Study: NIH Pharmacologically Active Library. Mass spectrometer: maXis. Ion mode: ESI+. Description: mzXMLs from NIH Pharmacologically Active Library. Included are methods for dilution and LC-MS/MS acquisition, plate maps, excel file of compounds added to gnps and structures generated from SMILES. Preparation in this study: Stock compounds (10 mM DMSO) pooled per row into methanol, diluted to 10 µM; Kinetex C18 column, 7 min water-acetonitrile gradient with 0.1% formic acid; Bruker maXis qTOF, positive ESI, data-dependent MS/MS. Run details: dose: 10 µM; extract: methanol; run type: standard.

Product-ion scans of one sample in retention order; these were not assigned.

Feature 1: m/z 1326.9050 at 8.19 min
495.264:100 496.263:30 551.328:77 552.328:54 607.391:64 608.392:32 609.394:27 663.451:96 664.456:61 665.453:22

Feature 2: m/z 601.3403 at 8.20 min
259.075:12 287.980:15 331.808:12 369.876:10 428.726:12 518.331:10 597.896:10 599.401:18 599.542:12 601.340:100

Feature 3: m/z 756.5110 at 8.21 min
94.065:70 477.964:16 648.419:17 685.433:100 686.439:90 687.445:23 693.416:15 696.351:17 712.392:32 752.473:16

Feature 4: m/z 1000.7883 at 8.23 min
439.202:28 495.265:100 496.268:41 551.328:72 552.329:27 553.334:9 607.390:78 608.392:29 663.454:69 664.453:30

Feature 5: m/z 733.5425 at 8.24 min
535.310:26 551.333:31 647.421:33 648.399:28 664.324:26 665.323:30 689.448:34 691.955:37 720.381:31 733.540:100

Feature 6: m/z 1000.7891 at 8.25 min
439.202:22 440.205:8 495.265:100 496.268:29 551.327:67 552.332:26 607.390:69 608.392:29 663.453:62 664.454:22

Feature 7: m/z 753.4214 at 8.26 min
94.064:56 489.169:25 685.438:83 686.434:100 692.427:26 695.347:31 709.372:58 710.383:55 711.382:89 751.544:41

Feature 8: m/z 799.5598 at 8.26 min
121.086:10 134.095:10 136.021:11 136.077:6 136.112:100 137.107:36 138.098:10 495.259:12 607.384:9 797.520:10

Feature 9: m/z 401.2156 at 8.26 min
117.062:33 187.016:33 249.047:33 259.043:33 262.049:67 284.071:35 298.098:35 317.124:35 345.164:52 354.674:100

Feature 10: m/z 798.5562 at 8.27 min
133.088:11 134.094:22 136.112:100 137.108:40 383.130:8 495.270:8 551.329:9 607.400:7 795.540:12 796.561:8

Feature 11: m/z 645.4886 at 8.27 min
121.014:15 149.130:11 275.126:11 613.146:10 615.366:14 637.463:11 642.431:12 642.740:14 643.398:12 645.487:100

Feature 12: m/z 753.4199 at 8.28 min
94.064:47 647.429:20 685.431:100 686.432:67 694.345:20 709.379:60 710.385:64 711.378:60 712.397:24 749.514:18

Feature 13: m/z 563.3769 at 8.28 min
109.103:10 215.122:12 226.053:10 262.143:12 274.822:9 560.325:10 560.416:16 561.341:14 561.409:23 563.379:100

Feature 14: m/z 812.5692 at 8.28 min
59.029:12 106.064:12 148.110:53 150.127:100 151.126:45 152.116:19 355.068:12 439.211:13 495.279:18 551.329:13

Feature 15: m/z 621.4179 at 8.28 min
279.198:18 311.292:17 410.148:16 530.757:26 551.344:19 554.878:16 618.429:23 619.389:43 619.429:18 621.416:100

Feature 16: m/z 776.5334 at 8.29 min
111.093:33 114.093:28 495.266:100 496.272:32 497.273:32 551.320:31 551.325:28 607.384:31 608.390:21 663.444:29

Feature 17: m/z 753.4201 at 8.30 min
94.064:39 535.301:13 685.432:100 686.438:51 691.413:13 709.377:49 710.370:19 711.377:46 712.385:37 713.395:18

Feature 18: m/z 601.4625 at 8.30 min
135.032:11 202.098:11 227.173:11 305.160:10 319.208:13 328.161:12 329.174:10 372.230:10 557.371:13 601.459:100

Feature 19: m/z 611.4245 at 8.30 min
117.092:7 139.141:5 155.107:6 314.200:5 389.031:5 429.270:7 608.380:5 608.439:7 609.424:6 611.421:100

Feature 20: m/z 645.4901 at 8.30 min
153.007:31 168.936:30 188.928:28 260.159:33 377.401:29 438.274:24 625.539:25 642.420:29 642.925:29 645.491:100

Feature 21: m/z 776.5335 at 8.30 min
114.092:43 116.108:33 383.146:31 439.205:35 495.270:100 551.322:38 552.325:37 607.388:68 663.440:33 773.553:30

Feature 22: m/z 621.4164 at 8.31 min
115.066:12 336.323:9 353.674:11 430.285:9 536.620:15 590.859:10 619.364:11 619.461:10 619.881:14 621.417:100

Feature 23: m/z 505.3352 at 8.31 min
203.135:15 251.039:15 283.022:18 295.225:32 335.141:16 359.394:19 371.229:15 458.319:16 503.323:16 505.337:100

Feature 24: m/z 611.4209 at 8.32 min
84.902:4 115.116:6 185.137:10 281.050:5 382.382:5 495.262:5 564.881:5 569.508:5 572.833:5 611.424:100

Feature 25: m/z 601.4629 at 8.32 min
231.190:20 295.123:22 309.235:20 315.199:18 321.685:24 328.161:21 329.167:20 329.250:19 599.474:25 601.459:100

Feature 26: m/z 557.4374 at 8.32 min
121.097:10 214.160:9 217.121:10 217.182:10 264.760:13 294.214:12 319.795:10 394.764:10 554.897:15 557.438:100

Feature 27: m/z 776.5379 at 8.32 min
108.083:46 114.091:50 115.091:40 363.164:39 439.201:57 495.262:100 496.265:98 552.330:61 607.388:86 663.453:49

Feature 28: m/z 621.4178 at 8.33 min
122.095:18 162.133:18 322.106:21 330.081:16 383.138:17 562.344:20 579.358:22 580.456:16 619.431:19 621.414:100

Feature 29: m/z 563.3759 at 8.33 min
131.084:73 156.068:71 232.172:63 300.274:63 307.117:58 315.111:69 369.134:62 517.295:58 548.530:60 561.381:100

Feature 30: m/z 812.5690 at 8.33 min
147.092:22 148.112:12 150.127:100 151.124:19 152.095:8 152.118:9 495.269:9 686.452:9 726.473:8 812.561:11

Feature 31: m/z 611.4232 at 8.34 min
141.158:4 159.119:5 164.113:4 313.188:4 343.054:4 443.276:4 465.137:5 545.142:4 569.484:4 611.423:100

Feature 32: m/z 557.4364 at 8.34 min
121.102:46 175.115:43 189.117:37 212.100:44 228.174:33 252.183:35 445.266:41 554.382:35 554.879:33 557.435:100

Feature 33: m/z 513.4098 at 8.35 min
120.859:12 135.120:12 185.113:13 347.244:12 508.078:13 508.886:13 511.414:18 511.827:13 511.881:15 513.409:100

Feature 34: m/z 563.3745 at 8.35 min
190.175:15 200.112:16 371.233:15 441.225:16 561.329:30 561.369:25 561.386:19 561.399:55 561.502:20 563.370:100

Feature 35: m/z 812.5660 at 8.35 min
135.108:20 147.094:24 148.088:17 148.109:27 150.127:100 151.124:29 355.053:15 551.329:21 808.544:15 809.555:26

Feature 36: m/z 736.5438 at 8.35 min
211.087:59 439.199:73 440.203:55 495.263:100 648.427:68 692.398:57 692.917:63 733.559:67 734.531:80 734.984:58

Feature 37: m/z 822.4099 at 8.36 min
108.949:20 158.094:75 159.099:40 160.111:27 161.105:81 162.130:73 164.107:28 164.147:29 685.428:100 686.438:79

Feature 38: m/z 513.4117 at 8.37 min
207.045:15 267.992:16 289.789:20 354.817:13 356.299:16 369.268:16 443.259:16 511.381:18 511.480:19 513.411:100

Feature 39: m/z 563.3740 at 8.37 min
122.096:26 158.968:15 179.099:15 189.104:15 475.456:15 523.383:19 560.391:16 561.393:29 561.518:16 563.375:100

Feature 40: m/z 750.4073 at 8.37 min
387.203:22 674.814:18 685.433:61 686.436:24 693.344:18 695.365:30 709.378:100 710.377:51 711.382:79 712.373:29

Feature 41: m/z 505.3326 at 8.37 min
53.925:74 151.137:72 303.178:55 317.160:51 325.814:53 328.221:61 442.321:54 503.235:55 503.441:70 505.334:100

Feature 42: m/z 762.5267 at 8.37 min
100.078:86 307.107:74 383.135:100 439.195:76 495.257:51 496.256:78 607.393:66 663.457:69 725.375:53 760.498:55

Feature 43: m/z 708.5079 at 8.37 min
207.115:29 383.116:41 439.192:30 439.223:35 495.264:100 551.332:50 567.434:28 607.392:31 669.455:57 705.496:65

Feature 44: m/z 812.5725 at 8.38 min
145.081:17 147.095:21 148.112:26 149.110:13 150.126:100 151.121:19 152.119:14 313.216:13 685.447:13 810.574:18

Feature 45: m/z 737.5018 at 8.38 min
209.986:21 384.140:20 439.199:29 495.255:20 551.307:20 734.428:22 735.486:27 735.521:22 735.823:20 737.497:100

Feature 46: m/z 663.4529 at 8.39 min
327.077:27 383.138:57 384.143:17 439.201:72 440.204:27 495.263:100 496.268:38 551.325:42 552.327:16 607.391:16

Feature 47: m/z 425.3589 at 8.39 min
187.117:21 189.161:23 204.118:24 338.271:24 341.246:26 353.687:28 392.229:26 407.287:35 423.324:94 425.353:100

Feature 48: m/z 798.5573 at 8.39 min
122.063:11 136.111:100 137.109:49 484.977:12 551.338:14 552.327:16 607.380:12 685.451:12 795.549:20 796.527:13

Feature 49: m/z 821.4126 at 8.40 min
99.081:9 115.956:9 117.090:9 133.076:8 158.096:38 161.106:12 162.122:9 685.433:100 686.440:22 726.789:9

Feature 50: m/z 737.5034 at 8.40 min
158.958:18 408.726:22 409.266:18 439.203:22 495.261:35 669.067:19 695.402:19 735.372:27 735.508:46 737.506:100

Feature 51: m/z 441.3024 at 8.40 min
203.178:48 237.138:46 246.035:50 253.103:46 263.064:49 268.022:60 338.670:100 353.668:72 428.260:52 439.283:87

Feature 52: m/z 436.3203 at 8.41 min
351.212:4 364.229:5 365.227:2 380.257:18 381.262:5 406.271:5 420.287:9 421.288:2 422.302:2 436.320:100

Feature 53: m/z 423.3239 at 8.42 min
338.217:4 353.673:5 376.234:5 377.244:5 391.263:8 392.270:5 393.275:6 407.292:33 408.297:9 423.323:100

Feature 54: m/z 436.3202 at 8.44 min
351.218:4 352.224:2 364.225:5 380.255:16 381.261:5 406.273:5 407.272:4 420.284:11 421.291:6 436.319:100

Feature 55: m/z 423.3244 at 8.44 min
149.023:9 264.048:9 351.224:9 365.237:7 366.256:7 391.261:9 393.280:14 407.291:34 408.295:14 423.324:100

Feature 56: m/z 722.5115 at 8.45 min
383.138:8 439.202:9 440.207:7 495.264:17 496.269:8 551.326:19 552.328:7 607.389:8 685.434:100 686.433:27

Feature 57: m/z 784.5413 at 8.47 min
89.890:15 119.881:14 122.096:100 123.098:22 124.088:46 344.302:13 439.204:25 495.259:16 551.331:21 582.371:13

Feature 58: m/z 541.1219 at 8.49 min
110.967:23 123.114:23 148.064:26 282.285:39 287.267:27 421.226:23 437.270:24 438.249:26 498.274:24 541.122:100

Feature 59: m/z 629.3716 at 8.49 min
149.132:15 237.144:12 293.113:11 401.228:11 516.371:11 595.985:13 604.934:13 626.543:14 627.549:11 629.368:100

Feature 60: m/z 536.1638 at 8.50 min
281.053:42 282.277:100 299.060:65 326.966:31 445.428:25 487.317:34 533.319:38 533.396:43 533.482:41 534.320:26
